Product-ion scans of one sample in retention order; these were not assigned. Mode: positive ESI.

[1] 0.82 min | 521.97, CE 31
vs, over 60%: 324.89	486.67. m, 5 to 25%: 342.69	485.90	504.74.

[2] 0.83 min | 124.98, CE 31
vs, over 60%: 97.13. s, 25 to 60%: 81.09	96.09	106.14	107.10	125.20. m, 5 to 25%: 68.20	69.13	79.27	80.20	82.04	82.92	84.08	108.19	109.08.

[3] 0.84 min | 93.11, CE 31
vs, over 60%: 75.15. m, 5 to 25%: 57.12.

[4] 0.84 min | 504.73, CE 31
vs, over 60%: 390.18	486.42	487.12. s, 25 to 60%: 250.00	316.19	324.87	358.30	413.12	416.16	460.24. m, 5 to 25%: 344.38	348.23	355.01	375.19	388.38	398.07	429.71	449.33	456.26	458.73	469.04	495.22.

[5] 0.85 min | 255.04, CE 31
vs, over 60%: 123.23.

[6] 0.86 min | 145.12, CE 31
vs, over 60%: 85.13	127.10. m, 5 to 25%: 86.12	99.08	126.48. w, up to 5%: 103.15.

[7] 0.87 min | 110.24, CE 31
vs, over 60%: 93.09. m, 5 to 25%: 67.23	82.07.

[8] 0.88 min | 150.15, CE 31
vs, over 60%: 132.11	133.16	150.08. s, 25 to 60%: 123.06	131.14. m, 5 to 25%: 94.17	103.37	104.32	106.89	121.16	122.14	130.40. w, up to 5%: 88.25	90.24	102.55	109.03	113.27	118.89.

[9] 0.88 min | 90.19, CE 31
vs, over 60%: 72.05. m, 5 to 25%: 61.44	62.16	73.16.

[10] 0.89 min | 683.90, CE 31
vs, over 60%: 486.18	648.22	666.80. s, 25 to 60%: 324.66	335.20	428.68	456.25	486.98	648.82. m, 5 to 25%: 325.37	341.05	360.56	429.37	451.04	465.43	521.04	538.35	623.06	665.20.

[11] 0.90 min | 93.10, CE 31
vs, over 60%: 75.17. m, 5 to 25%: 57.13.

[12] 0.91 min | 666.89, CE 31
vs, over 60%: 647.82. s, 25 to 60%: 334.25	383.98	486.49	532.50	555.71	648.48	649.53. m, 5 to 25%: 235.21	267.30	384.96	507.15	509.29	533.30	534.28	536.21	537.28	551.53	565.31	571.38	606.22	612.24.

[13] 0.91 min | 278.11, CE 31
vs, over 60%: 260.11.

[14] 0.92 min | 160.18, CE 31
vs, over 60%: 60.12	101.06. m, 5 to 25%: 83.04.

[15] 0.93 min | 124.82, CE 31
vs, over 60%: 107.13. s, 25 to 60%: 97.08. m, 5 to 25%: 68.04	81.20	82.13	96.11	106.07	108.18. w, up to 5%: 125.11.

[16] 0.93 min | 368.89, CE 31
vs, over 60%: 359.83. s, 25 to 60%: 337.89. m, 5 to 25%: 161.11	189.01	350.56	351.30.

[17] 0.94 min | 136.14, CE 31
vs, over 60%: 136.12. s, 25 to 60%: 89.20	107.18. m, 5 to 25%: 93.16	95.19	100.15	108.12	109.18	113.73	117.29	118.09	119.08. w, up to 5%: 90.42	94.22	98.12	99.10	125.10.

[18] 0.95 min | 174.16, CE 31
vs, over 60%: 114.06. m, 5 to 25%: 155.75. w, up to 5%: 70.14	112.07.

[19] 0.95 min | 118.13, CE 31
vs, over 60%: 72.14.

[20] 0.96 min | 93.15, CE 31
vs, over 60%: 75.11. m, 5 to 25%: 57.23.

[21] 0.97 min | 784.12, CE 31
vs, over 60%: 325.02	486.77. m, 5 to 25%: 270.90	289.02	324.32	485.90	504.58	648.84	666.80.

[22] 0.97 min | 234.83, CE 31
vs, over 60%: 118.10. w, up to 5%: 217.04.

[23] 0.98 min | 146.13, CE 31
vs, over 60%: 87.10	104.09	128.16. s, 25 to 60%: 85.12	86.13	127.08	129.05. m, 5 to 25%: 60.11	99.06.

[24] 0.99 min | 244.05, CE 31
vs, over 60%: 112.06.

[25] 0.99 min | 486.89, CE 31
vs, over 60%: 244.01.

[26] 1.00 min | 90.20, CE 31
vs, over 60%: 71.16	72.15.

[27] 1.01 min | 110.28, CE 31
vs, over 60%: 82.09	83.17	84.16	93.20. s, 25 to 60%: 94.11. m, 5 to 25%: 67.36	68.13	81.09	92.19	102.02	110.65. w, up to 5%: 70.16.

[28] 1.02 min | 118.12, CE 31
vs, over 60%: 72.13.

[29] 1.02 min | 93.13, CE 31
vs, over 60%: 75.13. m, 5 to 25%: 57.08.

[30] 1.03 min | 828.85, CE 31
vs, over 60%: 325.08	648.80	664.00	665.92. s, 25 to 60%: 427.88	486.20	486.89	649.81	690.41	764.72	810.40. m, 5 to 25%: 587.12	602.04	681.10	756.47	768.92.

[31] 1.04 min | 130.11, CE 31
vs, over 60%: 84.12. m, 5 to 25%: 112.19.

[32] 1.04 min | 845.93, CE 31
vs, over 60%: 828.71. s, 25 to 60%: 486.77	648.89	829.53. m, 5 to 25%: 324.97	359.02	474.28	504.65	575.43	624.46	666.33	700.01	786.21	791.93	810.24. w, up to 5%: 522.21.

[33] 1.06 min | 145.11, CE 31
vs, over 60%: 85.14	127.06. m, 5 to 25%: 86.11	99.18. w, up to 5%: 103.17.

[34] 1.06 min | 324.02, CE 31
vs, over 60%: 112.05.

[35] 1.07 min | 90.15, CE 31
vs, over 60%: 72.13. s, 25 to 60%: 61.81. m, 5 to 25%: 57.05	73.21.

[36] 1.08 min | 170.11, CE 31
vs, over 60%: 124.10. m, 5 to 25%: 153.02.

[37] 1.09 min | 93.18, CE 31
vs, over 60%: 75.11. m, 5 to 25%: 57.07.

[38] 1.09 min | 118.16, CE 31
vs, over 60%: 72.11.

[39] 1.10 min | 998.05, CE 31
vs, over 60%: 324.93	486.73	648.75. s, 25 to 60%: 486.04. m, 5 to 25%: 648.11	666.76	810.89	828.93. w, up to 5%: 288.93	504.65.

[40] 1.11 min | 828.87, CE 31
vs, over 60%: 486.68. s, 25 to 60%: 324.96	648.78	810.73. m, 5 to 25%: 270.97	485.52	647.95	666.96	701.60	747.22	810.08.

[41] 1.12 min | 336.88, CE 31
vs, over 60%: 169.16.

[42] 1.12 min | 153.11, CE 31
vs, over 60%: 136.04. s, 25 to 60%: 107.14.

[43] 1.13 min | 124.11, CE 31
vs, over 60%: 124.05. m, 5 to 25%: 79.15	106.20. w, up to 5%: 68.23	80.02	81.03	96.31	97.31	107.11.

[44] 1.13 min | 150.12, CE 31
vs, over 60%: 133.06. m, 5 to 25%: 104.16.

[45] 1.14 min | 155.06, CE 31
vs, over 60%: 137.09	138.05. s, 25 to 60%: 108.09	109.12. m, 5 to 25%: 107.14	136.19.

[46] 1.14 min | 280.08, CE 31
vs, over 60%: 262.24.

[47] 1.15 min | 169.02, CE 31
vs, over 60%: 141.03. s, 25 to 60%: 152.02. m, 5 to 25%: 125.98	142.05	151.08.

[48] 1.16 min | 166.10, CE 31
vs, over 60%: 148.96.

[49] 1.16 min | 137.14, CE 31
vs, over 60%: 137.17. s, 25 to 60%: 119.08. m, 5 to 25%: 81.22	90.25	95.25. w, up to 5%: 65.23	94.36	100.16	101.10	110.07	114.25	118.16.

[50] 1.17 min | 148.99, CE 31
vs, over 60%: 130.05	131.06. s, 25 to 60%: 102.10. m, 5 to 25%: 88.17	103.08	121.01. w, up to 5%: 86.15.

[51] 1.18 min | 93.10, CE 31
vs, over 60%: 75.12. m, 5 to 25%: 57.17.

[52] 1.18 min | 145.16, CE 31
vs, over 60%: 85.12. s, 25 to 60%: 127.08. m, 5 to 25%: 86.14	103.07.

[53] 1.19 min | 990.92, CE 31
vs, over 60%: 486.14	486.81	648.33	824.94	972.32	973.12. s, 25 to 60%: 459.48	648.94	810.92	917.51. m, 5 to 25%: 324.98	383.61	503.27	585.35	702.01	926.32	933.81.

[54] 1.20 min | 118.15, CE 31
vs, over 60%: 72.08.

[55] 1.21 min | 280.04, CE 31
vs, over 60%: 262.17.

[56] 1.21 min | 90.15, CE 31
vs, over 60%: 72.15. m, 5 to 25%: 61.18	62.04	73.23.

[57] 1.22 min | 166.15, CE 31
vs, over 60%: 148.98. m, 5 to 25%: 120.21	124.14. w, up to 5%: 166.21.

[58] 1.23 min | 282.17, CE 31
vs, over 60%: 150.11.

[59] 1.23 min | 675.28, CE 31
vs, over 60%: 574.75	659.70. s, 25 to 60%: 497.18	511.72	532.37	561.75	606.10	613.59	656.43. m, 5 to 25%: 354.67	452.21	494.38	498.09	514.56	576.27	593.22.

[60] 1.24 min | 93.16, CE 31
vs, over 60%: 75.07. m, 5 to 25%: 57.07.

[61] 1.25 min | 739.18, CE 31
vs, over 60%: 684.40. s, 25 to 60%: 423.58	702.48	703.29	723.80. m, 5 to 25%: 253.02	389.28	479.18	563.18	577.25	648.89	677.98	690.36	720.90.

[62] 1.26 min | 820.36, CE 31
vs, over 60%: 648.73. s, 25 to 60%: 647.76	657.58	729.49	730.11. m, 5 to 25%: 288.68	447.87	486.65	490.42	491.11	547.74	549.07	574.36	607.52	739.45	770.52	785.44	796.67	811.48. w, up to 5%: 504.33	661.87	767.65.

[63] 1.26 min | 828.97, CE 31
vs, over 60%: 486.65	648.87. s, 25 to 60%: 325.03	810.78. m, 5 to 25%: 270.98	296.23	341.82	485.75	487.29	503.94	648.10	657.87	666.13	707.30	729.70	738.00	738.67	756.39.

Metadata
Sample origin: Rattus norvegicus
Mass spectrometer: Thermo Q Exactive Orbitrap
Material: brain tissue
Method: positive mode, reversed phase C18-PFP
Run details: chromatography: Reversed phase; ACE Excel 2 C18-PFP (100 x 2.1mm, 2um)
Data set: Cocaine administration and withdrawal
